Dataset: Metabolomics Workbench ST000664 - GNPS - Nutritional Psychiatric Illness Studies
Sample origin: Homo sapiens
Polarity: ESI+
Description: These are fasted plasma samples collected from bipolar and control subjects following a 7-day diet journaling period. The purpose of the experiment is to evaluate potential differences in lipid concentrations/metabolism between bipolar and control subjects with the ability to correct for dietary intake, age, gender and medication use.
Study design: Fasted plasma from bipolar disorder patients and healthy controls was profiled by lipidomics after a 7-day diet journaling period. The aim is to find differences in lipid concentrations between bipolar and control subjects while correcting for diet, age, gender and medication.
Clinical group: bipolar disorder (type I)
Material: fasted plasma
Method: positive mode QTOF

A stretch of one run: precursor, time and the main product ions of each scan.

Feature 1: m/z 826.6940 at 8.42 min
peak,Peak m/z,Int.
1,816.6924,82
2,815.6960,999
3,814.6765,26
4,809.6425,24
5,791.7127,26
6,779.6011,46
7,778.6021,268
8,768.5980,44
9,767.5950,71
10,654.6154,126
11,549.4807,63
12,535.4305,24
13,523.4811,24
14,184.0729,474

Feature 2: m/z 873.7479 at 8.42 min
peak,Peak m/z,Int.
1,873.7447,206
2,815.6967,999
3,778.5979,11
4,184.0730,147

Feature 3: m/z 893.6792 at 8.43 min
peak,Peak m/z,Int.
1,890.8197,34
2,876.7183,102
3,858.6893,202
4,840.5100,33
5,835.6822,133
6,835.6296,83
7,835.5871,139
8,699.4998,30
9,580.5226,55
10,550.4941,90
11,262.0536,84
12,195.0363,999
13,184.0720,82
14,116.9686,32

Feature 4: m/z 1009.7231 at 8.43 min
peak,Peak m/z,Int.
1,1009.7189,216
2,815.6947,999
3,619.5421,10
4,413.2651,11
5,184.0738,121

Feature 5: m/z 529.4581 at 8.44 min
peak,Peak m/z,Int.
1,529.4554,999
2,473.4461,6
3,473.3985,135
4,417.3337,14
5,335.2251,32
6,335.1202,13
7,277.1765,47
8,259.1692,280
9,221.1161,235
10,203.1054,91
11,165.0552,250
12,147.0442,96
13,119.0501,8
14,57.0730,12

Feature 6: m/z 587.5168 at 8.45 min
peak,Peak m/z,Int.
1,587.5094,246
2,579.5536,83
3,579.5273,167
4,552.5015,999
5,393.2971,46
6,313.2682,242
7,239.2362,89
8,195.0310,255
9,116.9612,69
10,59.0627,163

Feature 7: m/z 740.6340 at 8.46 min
peak,Peak m/z,Int.
1,740.6385,999
2,723.5795,16
3,705.6318,42
4,680.5359,114
5,636.4742,19
6,565.4974,18
7,551.4980,363
8,517.4254,47
9,495.3960,63
10,467.3708,722
11,439.3386,77
12,341.3143,34
13,155.1051,26
14,144.0996,16

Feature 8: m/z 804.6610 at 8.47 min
peak,Peak m/z,Int.
1,787.6356,265
2,746.5706,122
3,745.4650,196
4,575.4869,89
5,573.4844,102
6,559.4312,152
7,533.4216,144
8,531.4069,177
9,507.3845,109
10,505.3784,159
11,493.4240,149
12,195.0371,105
13,185.0772,175
14,184.0733,999

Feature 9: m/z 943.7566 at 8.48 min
peak,Peak m/z,Int.
1,943.7584,999
2,926.7248,61
3,908.7119,68
4,749.6174,27
5,630.4578,11
6,619.5219,30
7,549.4834,10
8,346.0224,36
9,329.0006,16
10,328.0951,16
11,327.0797,11
12,237.0798,23
13,195.0340,90
14,59.0664,14

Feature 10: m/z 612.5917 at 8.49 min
peak,Peak m/z,Int.
1,612.5964,323
2,595.5239,48
3,594.6130,63
4,594.5953,44
5,579.5273,58
6,577.5176,999
7,339.2881,445
8,313.2749,466
9,264.2690,165
10,239.2391,16
11,123.1159,13
12,95.0864,16

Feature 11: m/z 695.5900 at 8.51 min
peak,Peak m/z,Int.
1,695.5869,846
2,653.5030,38
3,635.4884,999
4,580.5359,988
5,579.4647,53
6,575.4724,20
7,379.2503,53
8,369.2418,24
9,369.2256,22
10,341.2364,90
11,323.2263,422
12,313.2023,35
13,295.1950,296
14,59.0633,221

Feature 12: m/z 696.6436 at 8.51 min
peak,Peak m/z,Int.
1,696.6434,999
2,636.4928,243
3,581.5362,153
4,580.4674,17
5,352.2192,14
6,341.2323,16
7,324.2275,49
8,323.2220,31
9,296.2018,41
10,295.2016,28
11,295.1889,18
12,100.1136,288
13,83.0876,31
14,59.0641,55
